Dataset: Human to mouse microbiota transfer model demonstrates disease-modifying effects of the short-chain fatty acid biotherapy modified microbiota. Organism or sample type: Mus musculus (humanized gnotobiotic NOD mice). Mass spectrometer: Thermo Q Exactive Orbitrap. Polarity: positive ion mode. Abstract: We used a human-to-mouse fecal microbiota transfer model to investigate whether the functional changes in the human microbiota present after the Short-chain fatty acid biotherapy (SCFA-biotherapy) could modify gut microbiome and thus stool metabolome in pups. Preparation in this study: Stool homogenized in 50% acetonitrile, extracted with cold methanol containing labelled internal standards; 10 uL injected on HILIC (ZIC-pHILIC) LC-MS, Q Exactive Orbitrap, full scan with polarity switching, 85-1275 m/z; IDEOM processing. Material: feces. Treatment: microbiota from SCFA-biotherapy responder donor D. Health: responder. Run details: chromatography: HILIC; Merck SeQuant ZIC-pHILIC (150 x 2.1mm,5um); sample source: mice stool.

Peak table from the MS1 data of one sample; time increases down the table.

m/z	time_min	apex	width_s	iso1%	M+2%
469.1553	10.75	1.4e6	18	-	-
266.1129	10.75	1.3e6	10	-	-
280.0921	10.75	1.2e6	17	-	-
217.0976	10.76	5.6e6	17	-	-
208.0288	10.76	4.3e6	10	-	-
196.0612	10.76	2.6e6	57	-	-
211.0695	10.76	2.5e6	14	-	-
382.1615	10.76	1.4e6	13	-	-
222.0770	10.78	2.5e6	14	-	-
181.0590	10.78	1.9e6	9	-	-
256.1400	10.78	1.6e6	14	-	-
246.0166	10.78	1.6e6	14	-	-
253.0279	10.78	1.3e6	16	-	-
332.1822	10.78	1.2e6	33	-	-
632.3623	10.78	1.1e6	11	-	-
408.1655	10.79	1.9e6	17	-	-
188.1286	10.79	1.7e6	46	-	-
409.1694	10.79	1.2e6	10	-	-
144.0810	10.79	1.1e6	15	-	-
459.0780	10.81	2.7e6	11	-	-
167.0819	10.81	2.4e6	12	-	-
298.0901	10.81	1.8e6	19	-	-
472.1585	10.81	1.5e6	14	-	-
219.1064	10.81	1.4e6	39	-	-
415.1143	10.82	2.5e6	12	-	-
144.0445	10.82	2.2e6	15	-	-
148.0395	10.82	1.6e6	12	-	-
220.1084	10.82	1.2e6	21	-	-
254.1382	10.82	1.2e6	24	-	-
390.1277	10.84	2.7e6	17	-	-
134.0602	10.84	2.1e6	15	-	-
520.1057	10.84	1.4e6	8	-	-
328.1383	10.84	1.3e6	42	-	-
206.1391	10.84	1.3e6	26	-	-
508.1434	10.84	1.2e6	17	-	-
333.1658	10.84	1.1e6	19	-	-
208.0403	10.85	4.7e6	16	-	-
559.1509	10.85	3.2e6	11	27	-
146.0716	10.85	2.8e6	23	-	-
208.0876	10.85	2.5e6	15	-	-
